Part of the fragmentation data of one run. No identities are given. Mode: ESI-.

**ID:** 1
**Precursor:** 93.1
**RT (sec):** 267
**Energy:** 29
- mz[92.8]=100
- mz[72.9]=1
- mz[61.9]=1

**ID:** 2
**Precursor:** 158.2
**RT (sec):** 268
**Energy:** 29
- mz[158.1]=100
- mz[138.9]=1

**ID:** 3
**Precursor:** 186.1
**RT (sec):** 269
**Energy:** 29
- mz[186.0]=6
- mz[168.1]=42
- mz[166.9]=100
- mz[165.9]=35
- mz[154.8]=9
- mz[149.0]=10
- mz[148.0]=37
- mz[146.9]=40
- mz[146.0]=9
- mz[140.7]=18
- mz[135.9]=7
- mz[124.8]=29
- mz[123.8]=31
- mz[122.8]=10
- mz[121.8]=7
- mz[116.9]=10
- mz[115.9]=12
- mz[92.9]=15
- mz[91.8]=24
- mz[90.7]=14
- mz[89.8]=6
- mz[88.8]=7

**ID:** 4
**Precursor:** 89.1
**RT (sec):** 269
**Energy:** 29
- mz[88.8]=100
- mz[87.8]=10

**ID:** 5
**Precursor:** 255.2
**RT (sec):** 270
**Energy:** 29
- mz[255.1]=100
- mz[248.8]=4
- mz[241.9]=7
- mz[240.9]=6
- mz[238.6]=16
- mz[237.1]=41
- mz[235.9]=21
- mz[227.9]=8
- mz[227.1]=11
- mz[225.9]=4
- mz[225.2]=9
- mz[222.0]=5
- mz[215.0]=4
- mz[212.0]=6
- mz[211.1]=24
- mz[209.9]=18
- mz[209.1]=7
- mz[203.1]=4
- mz[196.8]=4
- mz[195.2]=8
- mz[193.1]=12
- mz[137.2]=4

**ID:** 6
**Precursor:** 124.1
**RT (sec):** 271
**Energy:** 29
- mz[123.8]=100
- mz[108.8]=3
- mz[108.0]=1
- mz[107.0]=1
- mz[105.8]=4
- mz[104.8]=12
- mz[97.0]=4
- mz[91.9]=2
- mz[90.7]=13
- mz[85.9]=1
- mz[81.0]=1
- mz[79.7]=64
- mz[61.8]=84
- mz[59.9]=7

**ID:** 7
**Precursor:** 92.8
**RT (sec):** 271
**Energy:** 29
- mz[92.8]=100
- mz[73.9]=1

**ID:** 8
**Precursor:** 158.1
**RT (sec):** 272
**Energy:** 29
- mz[158.1]=100
- mz[113.0]=1

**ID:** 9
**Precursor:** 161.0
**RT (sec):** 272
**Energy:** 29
- mz[161.2]=31
- mz[142.8]=23
- mz[132.9]=45
- mz[132.2]=3
- mz[130.9]=53
- mz[130.0]=11
- mz[129.0]=5
- mz[124.8]=3
- mz[118.0]=4
- mz[116.8]=100
- mz[114.9]=7
- mz[112.8]=24
- mz[102.9]=6
- mz[100.9]=37
- mz[98.9]=14
- mz[96.8]=28
- mz[88.7]=27
- mz[84.9]=13
- mz[82.8]=5
- mz[74.8]=4
- mz[72.8]=24
- mz[58.7]=13

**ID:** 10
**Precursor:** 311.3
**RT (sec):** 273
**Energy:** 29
- mz[294.1]=18
- mz[293.2]=100
- mz[268.3]=13
- mz[267.2]=82

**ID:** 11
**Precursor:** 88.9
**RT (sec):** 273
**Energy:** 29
- mz[88.8]=100
- mz[76.0]=1

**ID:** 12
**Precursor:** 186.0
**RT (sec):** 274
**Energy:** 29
- mz[185.9]=16
- mz[168.0]=59
- mz[166.9]=100
- mz[166.2]=62
- mz[165.3]=11
- mz[148.9]=16
- mz[147.9]=43
- mz[146.9]=53
- mz[146.0]=11
- mz[142.0]=17
- mz[141.0]=36
- mz[135.9]=14
- mz[124.9]=58
- mz[123.9]=50
- mz[122.9]=20
- mz[121.9]=17
- mz[116.8]=10
- mz[115.8]=16
- mz[92.7]=18
- mz[91.8]=29
- mz[90.8]=28
- mz[89.9]=11

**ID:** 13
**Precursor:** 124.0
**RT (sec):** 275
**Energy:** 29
- mz[123.9]=100
- mz[104.8]=7
- mz[96.8]=3
- mz[90.8]=16
- mz[80.8]=3
- mz[79.9]=49
- mz[79.2]=15
- mz[61.7]=72

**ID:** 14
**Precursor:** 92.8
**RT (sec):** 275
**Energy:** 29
- mz[92.7]=100
- mz[72.9]=1
- mz[71.9]=1
- mz[60.9]=1

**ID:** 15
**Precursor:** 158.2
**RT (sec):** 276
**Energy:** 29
- mz[158.0]=100
- mz[138.9]=1
- mz[112.9]=1

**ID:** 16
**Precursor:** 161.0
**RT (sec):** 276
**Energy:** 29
- mz[160.8]=32
- mz[142.9]=22
- mz[132.9]=38
- mz[132.2]=9
- mz[130.9]=54
- mz[130.2]=10
- mz[128.9]=6
- mz[117.8]=5
- mz[116.9]=100
- mz[114.9]=8
- mz[112.9]=15
- mz[100.8]=15
- mz[98.8]=9
- mz[96.9]=30
- mz[88.8]=17
- mz[86.9]=7
- mz[84.8]=13
- mz[82.8]=9
- mz[74.8]=5
- mz[72.7]=17
- mz[70.7]=7
- mz[58.8]=13

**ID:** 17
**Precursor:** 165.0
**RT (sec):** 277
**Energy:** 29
- mz[165.1]=49
- mz[150.0]=20
- mz[148.9]=100
- mz[148.3]=13
- mz[147.0]=71
- mz[146.0]=13
- mz[136.9]=99
- mz[135.9]=32
- mz[134.0]=15
- mz[133.0]=91
- mz[131.9]=29
- mz[120.8]=46
- mz[118.9]=13
- mz[102.8]=24
- mz[101.8]=23
- mz[100.9]=51
- mz[99.8]=20
- mz[92.9]=38
- mz[86.9]=23
- mz[83.7]=13
- mz[74.9]=17
- mz[73.8]=31

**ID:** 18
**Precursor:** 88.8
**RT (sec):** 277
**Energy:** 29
- mz[88.7]=100
- mz[87.8]=14

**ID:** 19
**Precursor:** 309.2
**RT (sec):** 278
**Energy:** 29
- mz[291.1]=100
- mz[171.0]=9

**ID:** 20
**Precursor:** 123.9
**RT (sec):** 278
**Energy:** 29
- mz[123.8]=100
- mz[104.8]=12
- mz[90.8]=18
- mz[79.6]=78
- mz[69.0]=2
- mz[61.8]=63
- mz[61.1]=5
- mz[59.8]=4

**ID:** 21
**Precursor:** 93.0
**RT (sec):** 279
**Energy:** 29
- mz[92.8]=100
- mz[91.9]=9

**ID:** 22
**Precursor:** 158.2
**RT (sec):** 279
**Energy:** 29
- mz[158.1]=100
- mz[138.8]=1
- mz[128.9]=1
- mz[113.0]=1

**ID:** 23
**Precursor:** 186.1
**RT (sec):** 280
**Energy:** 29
- mz[186.1]=20
- mz[168.0]=43
- mz[166.9]=100
- mz[165.7]=38
- mz[154.9]=9
- mz[149.0]=10
- mz[147.9]=36
- mz[147.0]=37
- mz[146.2]=16
- mz[141.0]=18
- mz[135.8]=7
- mz[134.8]=9
- mz[125.0]=31
- mz[123.9]=35
- mz[122.8]=12
- mz[121.8]=12
- mz[116.7]=10
- mz[115.7]=8
- mz[92.7]=14
- mz[91.8]=22
- mz[90.8]=12
- mz[89.9]=7

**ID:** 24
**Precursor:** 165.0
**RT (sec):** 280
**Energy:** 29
- mz[164.9]=58
- mz[150.0]=14
- mz[148.9]=100
- mz[147.8]=9
- mz[146.8]=71
- mz[136.9]=84
- mz[135.9]=26
- mz[135.1]=9
- mz[133.8]=15
- mz[132.9]=63
- mz[131.8]=10
- mz[120.9]=48
- mz[120.0]=15
- mz[102.8]=17
- mz[101.8]=13
- mz[100.9]=41
- mz[99.8]=21
- mz[92.9]=44
- mz[86.9]=29
- mz[74.8]=18
- mz[73.8]=26
- mz[72.9]=9

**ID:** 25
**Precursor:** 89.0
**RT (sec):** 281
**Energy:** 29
- mz[88.8]=100
- mz[87.9]=11

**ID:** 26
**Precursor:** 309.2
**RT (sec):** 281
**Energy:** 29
- mz[291.2]=100
- mz[211.1]=13

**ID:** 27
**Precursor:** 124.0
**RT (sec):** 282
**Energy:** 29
- mz[123.8]=100
- mz[120.9]=2
- mz[110.0]=1
- mz[105.8]=3
- mz[104.9]=7
- mz[96.9]=3
- mz[94.9]=1
- mz[93.0]=1
- mz[90.8]=13
- mz[79.5]=51
- mz[61.8]=67
- mz[59.7]=3

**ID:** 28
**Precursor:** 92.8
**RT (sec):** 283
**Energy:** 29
- mz[92.8]=100
- mz[91.9]=14

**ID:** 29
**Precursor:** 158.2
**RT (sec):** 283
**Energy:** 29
- mz[158.1]=100
- mz[139.0]=1
- mz[128.8]=1
- mz[112.9]=1

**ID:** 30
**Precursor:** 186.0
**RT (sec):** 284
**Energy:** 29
- mz[186.2]=34
- mz[168.1]=55
- mz[167.0]=100
- mz[165.8]=49
- mz[155.0]=10
- mz[153.9]=10
- mz[149.0]=10
- mz[147.9]=42
- mz[147.0]=36
- mz[146.1]=11
- mz[140.9]=68
- mz[139.9]=8
- mz[134.9]=11
- mz[124.8]=35
- mz[123.8]=36
- mz[122.7]=18
- mz[121.8]=12
- mz[117.0]=15
- mz[115.9]=20
- mz[92.8]=27
- mz[91.8]=25
- mz[90.8]=17

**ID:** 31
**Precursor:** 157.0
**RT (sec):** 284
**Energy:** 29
- mz[156.9]=100
- mz[139.1]=1
- mz[112.9]=3

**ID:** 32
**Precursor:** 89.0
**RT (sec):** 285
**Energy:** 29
- mz[88.7]=100
- mz[60.0]=1

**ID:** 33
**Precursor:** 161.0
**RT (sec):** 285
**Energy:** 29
- mz[161.0]=25
- mz[142.9]=22
- mz[142.2]=5
- mz[132.9]=29
- mz[131.7]=5
- mz[130.8]=74
- mz[128.9]=3
- mz[117.6]=5
- mz[116.7]=100
- mz[114.7]=5
- mz[112.7]=25
- mz[100.8]=32
- mz[98.7]=8
- mz[96.8]=21
- mz[88.9]=23
- mz[88.3]=2
- mz[86.8]=3
- mz[84.8]=17
- mz[82.7]=11
- mz[74.3]=5
- mz[72.9]=22
- mz[58.8]=9

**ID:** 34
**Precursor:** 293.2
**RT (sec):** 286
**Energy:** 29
- mz[237.2]=1
- mz[236.1]=100
- mz[221.2]=37

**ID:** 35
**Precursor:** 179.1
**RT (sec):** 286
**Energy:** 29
- mz[179.0]=4
- mz[161.9]=2
- mz[160.9]=100
- mz[159.9]=2
- mz[158.9]=6
- mz[151.0]=2
- mz[150.0]=2
- mz[149.0]=8
- mz[142.7]=39
- mz[140.8]=4
- mz[134.9]=7
- mz[134.2]=3
- mz[130.9]=9
- mz[127.8]=2
- mz[124.9]=2
- mz[118.7]=22
- mz[116.9]=8
- mz[112.9]=6
- mz[106.7]=6
- mz[100.9]=4
- mz[88.6]=23
- mz[86.7]=6

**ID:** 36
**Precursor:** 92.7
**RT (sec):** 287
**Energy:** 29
- mz[92.7]=100
- mz[72.9]=1
- mz[59.9]=1

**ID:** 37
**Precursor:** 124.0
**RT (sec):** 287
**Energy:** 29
- mz[123.8]=100
- mz[120.8]=2
- mz[104.9]=7
- mz[103.8]=3
- mz[96.9]=2
- mz[94.6]=5
- mz[91.9]=3
- mz[90.7]=15
- mz[80.8]=4
- mz[79.7]=63
- mz[78.6]=8
- mz[61.8]=66
- mz[61.2]=9
- mz[59.8]=5

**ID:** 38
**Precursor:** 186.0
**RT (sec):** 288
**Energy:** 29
- mz[186.1]=10
- mz[167.8]=53
- mz[166.9]=100
- mz[165.8]=37
- mz[165.0]=8
- mz[154.9]=9
- mz[154.0]=9
- mz[148.8]=10
- mz[147.9]=42
- mz[146.9]=34
- mz[146.0]=19
- mz[141.0]=24
- mz[134.9]=13
- mz[124.9]=30
- mz[123.9]=34
- mz[123.0]=14
- mz[121.9]=16
- mz[116.9]=8
- mz[115.7]=22
- mz[92.8]=17
- mz[91.8]=16
- mz[90.8]=19

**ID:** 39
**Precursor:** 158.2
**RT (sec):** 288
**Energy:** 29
- mz[158.1]=100
- mz[138.9]=1
- mz[128.9]=1
- mz[114.9]=1
- mz[112.8]=1

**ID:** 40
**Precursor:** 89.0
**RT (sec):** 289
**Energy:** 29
- mz[88.8]=100
- mz[59.0]=1

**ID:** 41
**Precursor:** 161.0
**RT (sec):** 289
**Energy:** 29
- mz[161.0]=33
- mz[143.0]=26
- mz[141.0]=5
- mz[132.7]=53
- mz[130.8]=72
- mz[130.1]=9
- mz[128.8]=3
- mz[117.8]=8
- mz[116.7]=100
- mz[114.7]=10
- mz[112.9]=17
- mz[102.8]=10
- mz[100.7]=25
- mz[98.8]=8
- mz[96.8]=30
- mz[88.9]=36
- mz[86.8]=5
- mz[84.8]=16
- mz[82.7]=10
- mz[72.8]=24
- mz[70.8]=6
- mz[58.8]=13

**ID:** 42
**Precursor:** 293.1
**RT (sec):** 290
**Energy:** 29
- mz[250.1]=1
- mz[249.1]=20
- mz[237.1]=1
- mz[236.0]=100
- mz[221.1]=39
- mz[194.2]=2
- mz[193.2]=19

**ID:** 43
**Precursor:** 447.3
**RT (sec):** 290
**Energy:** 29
- mz[315.4]=1
- mz[310.9]=2
- mz[292.9]=32
- mz[233.9]=1
- mz[232.9]=47
- mz[232.3]=12
- mz[192.0]=1
- mz[191.0]=51
- mz[178.9]=4
- mz[160.8]=16
- mz[150.0]=1
- mz[148.9]=100
- mz[142.9]=2
- mz[130.9]=10

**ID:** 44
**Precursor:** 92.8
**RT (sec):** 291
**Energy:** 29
- mz[92.9]=100
- mz[91.8]=12

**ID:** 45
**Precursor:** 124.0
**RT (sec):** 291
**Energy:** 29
- mz[123.9]=100
- mz[107.0]=4
- mz[104.9]=13
- mz[96.9]=3
- mz[94.7]=3
- mz[90.8]=12
- mz[80.9]=4
- mz[79.8]=23
- mz[79.2]=22
- mz[61.7]=51
- mz[59.7]=8

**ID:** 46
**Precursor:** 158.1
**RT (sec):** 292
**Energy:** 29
- mz[158.0]=100
- mz[140.8]=1
- mz[138.8]=1
- mz[128.9]=1
- mz[115.0]=1
- mz[113.0]=1

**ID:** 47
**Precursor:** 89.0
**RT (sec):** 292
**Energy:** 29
- mz[88.7]=100
- mz[75.1]=1

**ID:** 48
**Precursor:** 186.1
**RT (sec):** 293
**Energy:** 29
- mz[186.1]=6
- mz[168.0]=52
- mz[166.9]=100
- mz[165.9]=40
- mz[154.9]=11
- mz[148.9]=10
- mz[147.9]=37
- mz[147.0]=36
- mz[145.9]=10
- mz[141.9]=6
- mz[140.9]=26
- mz[134.8]=11
- mz[125.0]=41
- mz[123.8]=33
- mz[122.9]=13
- mz[121.9]=9
- mz[117.0]=12
- mz[115.8]=12
- mz[92.9]=26
- mz[91.9]=23
- mz[90.8]=15
- mz[89.9]=7

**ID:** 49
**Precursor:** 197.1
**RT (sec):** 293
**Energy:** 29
- mz[181.0]=1
- mz[180.2]=2
- mz[179.0]=100
- mz[153.0]=43

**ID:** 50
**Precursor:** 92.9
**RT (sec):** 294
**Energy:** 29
- mz[92.8]=100
- mz[73.9]=1

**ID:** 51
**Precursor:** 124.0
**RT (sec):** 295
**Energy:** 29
- mz[123.8]=100
- mz[104.8]=10
- mz[97.0]=3
- mz[90.9]=13
- mz[79.6]=34
- mz[61.7]=44

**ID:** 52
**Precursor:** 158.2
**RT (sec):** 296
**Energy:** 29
- mz[158.0]=100
- mz[140.8]=1
- mz[139.1]=1
- mz[129.0]=1
- mz[114.7]=3
- mz[112.9]=2

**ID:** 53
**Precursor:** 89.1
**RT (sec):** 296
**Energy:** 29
- mz[88.8]=100
- mz[58.9]=1

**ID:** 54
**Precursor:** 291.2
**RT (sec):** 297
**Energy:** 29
- mz[160.9]=100
- mz[158.8]=10
- mz[142.9]=5
- mz[128.9]=2
- mz[124.9]=2
- mz[112.9]=11
- mz[100.8]=19
- mz[98.8]=3
- mz[96.9]=3

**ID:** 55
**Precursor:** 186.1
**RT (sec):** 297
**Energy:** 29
- mz[168.0]=70
- mz[166.9]=100
- mz[165.9]=31
- mz[154.9]=11
- mz[154.0]=9
- mz[148.9]=11
- mz[147.9]=43
- mz[146.9]=42
- mz[146.0]=10
- mz[140.8]=24
- mz[136.0]=8
- mz[134.9]=9
- mz[124.8]=33
- mz[123.9]=39
- mz[122.9]=17
- mz[121.9]=12
- mz[116.9]=12
- mz[115.9]=22
- mz[92.8]=20
- mz[91.8]=21
- mz[90.8]=13
- mz[89.9]=10

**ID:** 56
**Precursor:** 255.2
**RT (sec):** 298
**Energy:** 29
- mz[255.3]=100
- mz[238.1]=10
- mz[237.2]=36
- mz[236.4]=19
- mz[235.3]=5
- mz[227.3]=7
- mz[226.3]=12
- mz[223.0]=4
- mz[222.2]=7
- mz[212.2]=5
- mz[211.2]=46
- mz[210.2]=10
- mz[209.3]=12
- mz[196.9]=5
- mz[195.9]=4
- mz[195.1]=10
- mz[192.2]=6
- mz[185.0]=8
- mz[181.0]=7
- mz[178.6]=4
- mz[173.4]=4
- mz[126.1]=6

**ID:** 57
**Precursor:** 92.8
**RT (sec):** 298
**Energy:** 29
- mz[92.8]=100
- mz[74.1]=1

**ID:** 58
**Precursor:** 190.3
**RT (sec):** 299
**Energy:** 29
- mz[190.2]=100
- mz[189.2]=5

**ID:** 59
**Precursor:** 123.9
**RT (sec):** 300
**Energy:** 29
- mz[123.8]=100
- mz[108.9]=2
- mz[104.9]=1
- mz[97.0]=2
- mz[90.9]=12
- mz[79.8]=8
- mz[61.8]=6
- mz[59.8]=3

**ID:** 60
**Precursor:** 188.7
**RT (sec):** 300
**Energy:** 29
- mz[188.5]=100
- mz[173.9]=1
- mz[170.2]=1
- mz[163.0]=1
- mz[150.1]=1
- mz[148.9]=1
- mz[144.9]=1
- mz[144.0]=1
- mz[143.1]=1
- mz[142.0]=1
- mz[135.9]=1
- mz[128.0]=1
- mz[127.0]=1
- mz[126.0]=1
- mz[108.9]=1
- mz[96.9]=1
- mz[94.0]=1
- mz[92.0]=1

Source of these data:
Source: Nicotiana tabacum
Method: LC-MS negative ion mode, Thermo LTQ
Strain: White Burley
Material: leaf
Title: M-CMV infected Nicotiana tabacum
